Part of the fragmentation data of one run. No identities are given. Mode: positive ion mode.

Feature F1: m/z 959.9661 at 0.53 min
strong (>30%): 957.9915
medium (5-30%): 113.1098 122.1084 123.1134 163.9929 176.9812 209.9605 226.0216 241.0038 395.0063 434.9069 443.0315 505.2114 525.2903 531.8198 589.9181 602.8904 675.0431 782.7899 784.8925 847.4581 905.2864

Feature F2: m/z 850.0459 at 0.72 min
strong (>30%): 808.0004
medium (5-30%): 319.9391 563.9633 675.9812 809.0066 850.0533
weak (<5%): 175.9887 182.9694 183.9566 185.9505 227.9299 230.9254 243.9443 245.9355 247.9390 248.9197 318.9182 431.9518 523.9517 543.9561 693.9894 807.9183

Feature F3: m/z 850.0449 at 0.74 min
strong (>30%): 808.0003
medium (5-30%): 245.9383 675.9827 808.9986 850.0447
weak (<5%): 175.9880 185.9477 227.9263 246.9192 247.9322 248.9201 299.9216 317.9398 411.9400 543.9669 563.9596 564.9552 564.9845 583.9891 643.0007 655.9737 810.0139

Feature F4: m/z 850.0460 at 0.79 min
strong (>30%): 807.9994
medium (5-30%): 245.9376 675.9719 809.0013 850.0496
weak (<5%): 173.9963 226.9336 227.9316 228.9473 246.9188 247.9337 248.9214 359.9475 451.9559 471.9574 543.9572 563.9644 629.8089 676.9841 695.9871 807.9129 810.0042

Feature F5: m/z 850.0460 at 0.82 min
strong (>30%): 808.0012
medium (5-30%): 675.9750 809.0059 850.0458
weak (<5%): 175.9902 185.9462 212.9110 245.9381 246.9235 256.9649 263.9486 264.9324 299.9245 319.9338 431.9401 543.9590 563.9673 583.9700 655.9821 693.9976 807.8987 810.0207

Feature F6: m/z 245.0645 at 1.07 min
strong (>30%): 245.0654
medium (5-30%): 145.9769 147.0140 149.0128 153.0224 171.0313 172.9433 176.9810 181.1527 188.0983 221.0523 224.8428 227.1801
weak (<5%): 136.9313 145.0956 227.0688

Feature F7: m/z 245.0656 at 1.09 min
strong (>30%): 245.0633
medium (5-30%): 95.0480 123.0157 135.1170 141.0095 156.9523 177.0080 183.1733 198.9861 209.7693 221.0112 221.0360 226.1708 235.0654 237.1067
weak (<5%): 196.9216 217.0391

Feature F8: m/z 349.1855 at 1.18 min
strong (>30%): 349.1861
medium (5-30%): 104.9610 130.8874 173.0761 181.0364 188.0585 207.0285 248.0325 251.0786 259.1240 302.0467 303.8904 309.2046 347.1866 347.2668
weak (<5%): 168.9142 223.1316

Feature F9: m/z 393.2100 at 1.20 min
strong (>30%): 149.0263 393.2138
medium (5-30%): 150.0292 161.0974 165.0304 181.0350 233.0656 251.0819 275.1282 277.1053 280.2230 301.0549 307.1505 325.8312 329.1795 333.0620 337.1746 347.1166 347.1910 366.0958 367.8624 390.8737

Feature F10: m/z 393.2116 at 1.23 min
strong (>30%): 393.2128
medium (5-30%): 101.9702 105.0694 137.0819 149.0205 149.0411 150.0319 173.0750 223.0564 243.0824 251.0177 257.0329 272.8832 311.2076 319.0523 349.0781 353.9915 373.2137 391.0301 391.3259
weak (<5%): 197.0481 207.0526

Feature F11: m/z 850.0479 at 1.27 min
strong (>30%): 808.0002
medium (5-30%): 245.9393 563.9690 675.9802 809.0031 850.0504
weak (<5%): 175.9848 212.9180 232.9227 243.9440 246.9206 250.9111 295.9497 319.9352 411.9390 431.9465 471.9602 543.9582 655.9705 676.9747 695.9752 810.0015

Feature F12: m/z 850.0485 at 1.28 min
strong (>30%): 807.9984
medium (5-30%): 245.9357 248.9186 299.9279 675.9839 809.0013 850.0480
weak (<5%): 212.9149 228.9113 243.9414 246.9200 247.9326 266.9332 319.9338 339.9496 451.9528 523.9573 543.9681 563.9674 655.9703 676.9787 810.0074

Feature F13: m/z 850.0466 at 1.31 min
strong (>30%): 808.0026
medium (5-30%): 243.9434 245.9374 246.9221 359.9486 563.9688 675.9806 809.0040 850.0340
weak (<5%): 175.9894 212.9136 227.9265 236.9597 241.9438 244.9242 248.9209 256.9665 266.9223 299.9256 523.9515 543.9543 655.9805

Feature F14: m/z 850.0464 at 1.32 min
strong (>30%): 808.0021
medium (5-30%): 245.9392 809.0027 810.0040 850.0446
weak (<5%): 162.9655 175.9916 215.9706 236.9652 241.9505 246.9231 247.9341 248.9182 266.9235 319.9307 359.9435 471.9593 543.9634 563.9692 627.9751 675.9768 807.8352

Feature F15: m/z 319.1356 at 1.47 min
strong (>30%): 319.1377
medium (5-30%): 79.0571 87.0419 114.0877 136.0748 140.9133 183.0350 209.0929 209.1529 214.0314 217.1029 218.8794 224.0238 237.9769 246.9065 276.8720 297.0362 303.1458 306.2561 317.1253 317.2068

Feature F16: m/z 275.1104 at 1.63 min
strong (>30%): 275.1102
medium (5-30%): 229.9939
weak (<5%): 99.9991 117.9949 118.0464 136.0085 171.1361 193.9750 206.9603 207.0189 211.9865 213.1868 215.2211 227.9179 229.0696 231.9840 235.0141 235.7853 252.9584 256.2186 258.2324 265.1534

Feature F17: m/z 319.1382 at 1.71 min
strong (>30%): 303.1445 319.1352
medium (5-30%): 133.9851 149.1479 188.9702 191.0154 193.0853 206.9701 213.0123 214.8609 245.0446 246.0484 249.0721 264.1272 266.9014 273.9966 276.0195 301.8417 315.8614 317.1867 317.3505

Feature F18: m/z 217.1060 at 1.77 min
strong (>30%): 217.1056
medium (5-30%): 84.9593 133.0693 155.0745 163.0674 170.1557 170.9707 171.1185 173.0823 174.1801 182.1245 188.0564 198.1205 198.8799 213.0114 214.0574 215.0882

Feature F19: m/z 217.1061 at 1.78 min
strong (>30%): 217.1033
medium (5-30%): 91.0108 110.9739 126.9725 127.9664 137.0564 157.0813 165.1638 183.1037 194.9478 199.0808 200.1983
weak (<5%): 152.9164

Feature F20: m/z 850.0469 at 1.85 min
strong (>30%): 808.0000
medium (5-30%): 245.9394 675.9805 809.0033 850.0489
weak (<5%): 185.9499 210.9234 228.9095 236.9604 243.9437 246.9269 248.9218 256.9669 319.9325 337.9354 431.9536 523.9476 563.9744 635.9797 676.9945 695.9756 810.0141

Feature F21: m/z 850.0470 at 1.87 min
strong (>30%): 807.9994
medium (5-30%): 245.9361 675.9781 809.0026 850.0452
weak (<5%): 164.9619 175.9878 182.9709 227.9264 232.9251 233.9770 236.9628 243.9415 246.9242 299.9291 451.9563 552.0107 563.9697 655.9863 693.9808 807.5571 810.0066

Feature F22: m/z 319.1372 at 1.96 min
strong (>30%): 319.1384
medium (5-30%): 129.0553 131.0425 135.0182 137.0093 149.0919 151.0068 157.0795 174.8979 199.1762 256.2304 273.0240 276.0867 278.2130 283.0041 288.9585 301.1735 303.1428

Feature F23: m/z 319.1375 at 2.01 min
strong (>30%): 319.1376
medium (5-30%): 79.0510 115.0554 171.1380 178.0397 184.0426 246.9660 259.1125 264.1415 302.9502 317.1260
weak (<5%): 188.9219 305.6905 317.2076

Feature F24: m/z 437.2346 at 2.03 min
strong (>30%): 437.2319
medium (5-30%): 149.9468 183.0415 186.0982 192.2321 200.9184 223.0707 254.8931 286.9978 326.1414 327.1562 365.2012 373.0177 388.8292 401.7714 408.8795
weak (<5%): 183.1025 213.0697 229.0466 283.1133 331.2139 404.8863

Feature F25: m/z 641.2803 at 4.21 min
strong (>30%): 639.2982 641.2800
medium (5-30%): 199.1482 323.2584 343.1331 581.2628
weak (<5%): 89.0583 119.0857 129.0707 133.0862 133.0995 143.0863 157.1008 253.2165 339.1930 341.1728 344.1371 459.2364 519.2535 579.2733 580.2793 582.2564

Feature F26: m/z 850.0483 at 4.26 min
strong (>30%): 807.9998
medium (5-30%): 245.9384 543.9645 563.9663 675.9821 809.0098 850.0500
weak (<5%): 133.0877 225.9267 228.9138 244.9310 246.9202 248.9166 319.9409 427.2401 431.9427 655.9745 676.9988 693.9908 787.3558 810.0080 847.3797

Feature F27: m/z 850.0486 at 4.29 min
strong (>30%): 807.9998
medium (5-30%): 245.9372 246.9229 563.9625 675.9781 809.0054 850.0515
weak (<5%): 89.0583 133.0865 175.9881 185.9486 227.9243 236.9627 243.9462 248.9196 309.1850 339.9390 427.2487 431.9556 543.9639 655.9678 847.3792

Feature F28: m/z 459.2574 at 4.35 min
strong (>30%): 459.2570
medium (5-30%): 391.1460 409.1554
weak (<5%): 79.0549 171.1391 213.0482 240.9848 259.0000 260.0062 277.0057 278.0156 295.0176 296.0260 315.1435 355.1225 373.1363 392.1523 410.1549 413.2520 414.1605 432.1729 457.2805

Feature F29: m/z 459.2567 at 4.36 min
strong (>30%): 459.2567
medium (5-30%): 391.1477 409.1557
weak (<5%): 171.1376 199.1321 277.0073 278.0147 295.0137 337.1214 373.1343 392.1491 393.1531 396.1464 410.1575 411.1539 414.1653 415.1763 432.1721 457.2784 457.3398

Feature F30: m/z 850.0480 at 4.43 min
strong (>30%): 807.9997
medium (5-30%): 245.9377 246.9201 675.9865 809.0025 846.4236 850.0457
weak (<5%): 117.0682 133.0885 182.9676 234.9685 243.9434 247.9304 248.9180 367.2365 427.2497 543.9599 563.9657 655.9747 748.4553 787.3564 847.4326

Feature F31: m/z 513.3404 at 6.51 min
strong (>30%): 513.3402
weak (<5%): 95.0859 109.0997 133.0874 200.1271 255.2305 333.2827 369.2250 382.2215 438.2854

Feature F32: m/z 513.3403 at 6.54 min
strong (>30%): 513.3403
weak (<5%): 79.0533 81.0713 89.0587 95.0831 109.1018 133.0896 135.1208 167.1115 205.2004 238.1463 255.2308 273.2533 284.1544 297.2602 333.2771 334.2757 369.2316 370.2307 382.2298 396.2762 511.3200

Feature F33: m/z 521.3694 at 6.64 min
strong (>30%): 255.2325
medium (5-30%): 256.2360
weak (<5%): 89.0598 101.0608 107.0860 109.1012 133.0861 171.1360 199.1663 257.2402 261.2576 283.2632 463.3044

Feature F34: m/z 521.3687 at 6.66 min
strong (>30%): 255.2322
medium (5-30%): 256.2344
weak (<5%): 81.0703 89.0594 95.0848 109.1017 123.1143 133.0878 135.1155 164.1517 171.1384 199.1684 205.1099 227.2034 257.2396 261.2599 283.2625 403.2781 463.3037 464.3080 519.3154 519.3481

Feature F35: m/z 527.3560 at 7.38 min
strong (>30%): 311.2948 527.3558
medium (5-30%): 89.0597 133.0856 312.2962 525.3735
weak (<5%): 81.0703 85.1016 87.0434 90.0632 107.0688 121.1007 149.1319 166.0910 177.1123 188.1050 283.2665 289.2838 377.2142 524.3211 524.8298 525.2932

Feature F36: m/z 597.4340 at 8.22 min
strong (>30%): 597.4343
weak (<5%): 227.2025 311.2956 339.3260 340.3311

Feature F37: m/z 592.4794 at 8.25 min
strong (>30%): 171.1391 199.1697 227.2015 255.2322 339.3267
medium (5-30%): 200.1730 228.2043 256.2372 311.2959 340.3304 592.4797
weak (<5%): 85.0996 89.0591 95.0848 117.0897 133.0841 172.1426 201.1779 229.2070 312.2999 575.4575 577.4666

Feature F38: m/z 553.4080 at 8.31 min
strong (>30%): 553.4077
weak (<5%): 117.0910 227.2024 228.1967 311.2965 312.2981

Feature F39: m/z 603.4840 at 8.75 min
strong (>30%): 227.2013
medium (5-30%): 171.1382 199.1699 228.2048 255.2330 283.2635
weak (<5%): 200.1735 229.2076 256.2360 284.2670

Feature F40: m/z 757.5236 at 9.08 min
strong (>30%): 757.5239
medium (5-30%): 227.2003 255.2327
weak (<5%): 95.0841 171.1400 199.1677 283.2623 311.2890 359.3620 455.4633 456.4716 513.4971 515.4872 575.4984 576.2887 635.5349 670.9027 743.5567 753.9854 754.5981 755.4630 755.5270

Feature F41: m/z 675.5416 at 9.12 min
strong (>30%): 227.2011 255.2325
medium (5-30%): 228.2039 256.2357
weak (<5%): 199.1692 257.2373 283.2633

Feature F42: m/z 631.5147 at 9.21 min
strong (>30%): 227.2011 255.2325
medium (5-30%): 199.1698 228.2046 256.2357 283.2642
weak (<5%): 95.0856 200.1723 229.2057 257.2364 284.2672

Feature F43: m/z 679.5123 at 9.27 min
strong (>30%): 679.5115
medium (5-30%): 227.2014 255.2318 676.5723 677.5759
weak (<5%): 95.0826 161.1357 171.1378 172.1201 199.1703 228.2047 243.1134 256.2393 285.1373 311.2912 312.2973 507.3749 511.2613 631.4031 676.4586 677.4232 677.4670

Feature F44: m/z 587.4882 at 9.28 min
strong (>30%): 227.2011 255.2327
medium (5-30%): 199.1718 228.2057 250.0651 256.2378 283.2635 306.1253 362.1880 418.2512 474.3145 475.3203 530.3759 531.3784
weak (<5%): 174.0306 200.1767 230.0949 284.2659 311.2907 419.2560 427.2422 585.8966

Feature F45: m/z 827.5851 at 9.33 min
strong (>30%): 827.5846
medium (5-30%): 545.3344 573.3613 601.3881
weak (<5%): 133.0847 227.2012 228.2048 255.2315 283.2620 311.2982 363.1592 395.3843 546.3317 547.3365 602.3974 669.4648 670.4497 685.4521 686.4567 823.6500 824.6373 825.6037

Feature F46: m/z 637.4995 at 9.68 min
strong (>30%): 637.5009
weak (<5%): 110.1071 133.0864 284.2739 285.2114 482.6603 591.6110 606.4937 633.4963 634.5120 635.2886 635.4226 635.4883

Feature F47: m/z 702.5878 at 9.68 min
strong (>30%): 227.2001 309.2794
medium (5-30%): 228.2043 255.2299 283.2617 310.2794 702.5873
weak (<5%): 79.0528 149.1324 165.1597 241.9438 244.1708 267.2695 283.2251 284.2674 301.2000 311.2864 312.2938 359.2797 677.1968 700.4800 700.9944

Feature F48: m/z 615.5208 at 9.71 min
strong (>30%): 227.2021 255.2320 283.2635
medium (5-30%): 228.2057 256.2354 284.2664
weak (<5%): 83.0599 85.0995 95.0852 97.1012 110.1065 183.1761 183.9484 216.9834 229.2072 311.2975 327.2858 329.1093 597.4736 612.5294 613.3126 613.4097

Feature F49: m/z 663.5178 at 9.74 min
strong (>30%): 663.5170
medium (5-30%): 495.2661 607.3952
weak (<5%): 175.0184 210.0740 228.2001 251.0468 284.2674 327.0761 363.2569 383.1338 384.1442 439.2024 440.2091 496.2841 551.3254 552.3421 608.3954 609.3911 660.4667 661.4182 661.5864

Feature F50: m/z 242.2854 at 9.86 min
strong (>30%): 242.2821
medium (5-30%): 241.1002 241.2989 242.1435
weak (<5%): 242.7245

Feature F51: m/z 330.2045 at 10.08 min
strong (>30%): 116.8774 124.0862 207.1246 228.8804 264.8831 284.8872 286.8857
medium (5-30%): 152.9027 165.1151 167.8894 196.8900 199.8928 204.8879 222.8943 230.1356 231.1493 232.8839 263.8882 266.8789 281.9038 283.8862 308.8994

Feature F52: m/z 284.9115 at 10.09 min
strong (>30%): 208.8850 228.8930 236.8778 256.8909 259.8952 261.8951 279.9083
medium (5-30%): 116.9691 190.8734 209.8881 210.8849 212.8816 227.8947 229.8946 231.9052 233.9029 241.8844 251.9081 260.8924 262.9012 263.8922 278.8564

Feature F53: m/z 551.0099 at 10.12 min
strong (>30%): 95.0104 115.9616 133.9699 471.9897 480.9919 528.9881 536.9989
medium (5-30%): 117.9582 151.9808 212.9164 229.9206 245.9337 246.9200 247.9342 321.9224 431.5049 497.4841 526.9932 528.0020 528.4891 537.9965 545.9490

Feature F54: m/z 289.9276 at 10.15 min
strong (>30%): 84.9587 115.9608 133.9687 151.9805 165.1110 192.9116 226.8946 266.9107 282.8856 283.8969 284.8879
medium (5-30%): 132.9767 164.9971 191.8659 202.1085 208.8824 224.9277 229.1318 243.8910 254.8876 284.9143 286.8826

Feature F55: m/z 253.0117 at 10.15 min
strong (>30%): 115.9649 117.9595 133.9724 247.9681
medium (5-30%): 84.9582 95.9766 99.9850 100.9409 117.9992 126.9769 134.9704 152.9798 185.9662 201.9377 208.8843 220.8876 229.9579 229.9970 230.9201 232.8974 244.8936 247.0850

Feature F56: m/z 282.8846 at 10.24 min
strong (>30%): 208.8842 226.8965 231.8954 236.8758 249.9124 259.8950 260.8965
medium (5-30%): 124.0157 172.8878 188.9308 190.8721 192.8870 195.9923 209.8918 214.8967 227.8908 239.8951 241.8828 243.8757 253.8749 254.8875 259.0282

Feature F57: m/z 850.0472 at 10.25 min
strong (>30%): 808.0024
medium (5-30%): 175.9885 245.9386 359.9510 675.9818 809.0103 850.0495
weak (<5%): 147.9925 185.9513 246.9218 248.9161 249.2665 295.9329 317.9327 319.9297 336.8046 337.9412 443.1807 523.9609 543.9486 578.9991 693.9772

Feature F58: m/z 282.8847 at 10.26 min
strong (>30%): 190.8708 208.8819 209.8906 226.8943 231.9007 236.8814 249.9085 259.8943 260.8938
medium (5-30%): 90.9511 118.9427 131.9779 188.9247 193.0332 197.8896 200.8737 229.9528 241.8948 244.8984 254.8911 277.9191 279.0432

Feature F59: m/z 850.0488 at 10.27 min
strong (>30%): 808.0027
medium (5-30%): 227.9325 245.9381 246.9252 299.9271 543.9617 675.9803 809.0011 850.0493
weak (<5%): 175.9883 183.9530 212.9185 225.9397 234.9606 236.9627 243.9431 319.9294 431.9489 451.9528 563.9727 583.9514 655.9653

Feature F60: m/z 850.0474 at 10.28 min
strong (>30%): 808.0011
medium (5-30%): 245.9379 675.9797 693.9883 809.0063 850.0507
weak (<5%): 153.0022 175.9874 183.9520 212.9135 227.9289 236.9639 243.9418 244.9211 246.9181 247.9299 299.9263 319.9326 411.9488 543.9628 698.0682 810.0093

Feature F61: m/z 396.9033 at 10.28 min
strong (>30%): 228.8877 256.8839 350.8707
medium (5-30%): 148.8803 154.9638 179.8786 190.8711 192.8672 200.8904 226.8934 238.8716 246.8990 247.8871 254.8918 258.9041 274.8920 315.1637 327.1754 348.8864 351.8673 352.8664 373.8784

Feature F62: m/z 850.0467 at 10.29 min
strong (>30%): 808.0023
medium (5-30%): 243.9427 245.9365 246.9219 809.0008 850.0505
weak (<5%): 175.9881 185.9534 227.9390 232.9269 235.1397 248.9145 257.9464 297.9274 317.9294 563.9666 583.9664 655.9857 675.9816 676.9724 711.0534 801.4637

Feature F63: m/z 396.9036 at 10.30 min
strong (>30%): 256.8831 350.8683
medium (5-30%): 192.8702 198.9019 208.8878 216.8674 220.8686 224.8768 225.9097 226.8975 228.8239 228.8936 238.8751 254.8931 273.9346 282.8860 348.8779 350.3327 351.8676 352.8777 369.3311 373.8885

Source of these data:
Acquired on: maXis
Study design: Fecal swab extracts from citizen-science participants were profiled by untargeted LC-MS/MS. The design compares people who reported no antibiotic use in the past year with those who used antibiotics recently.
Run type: blank
Method: RP C18 LC-MS/MS positive, maXis qTOF
Dataset: AMG 500 antibiotics 09222016
Repository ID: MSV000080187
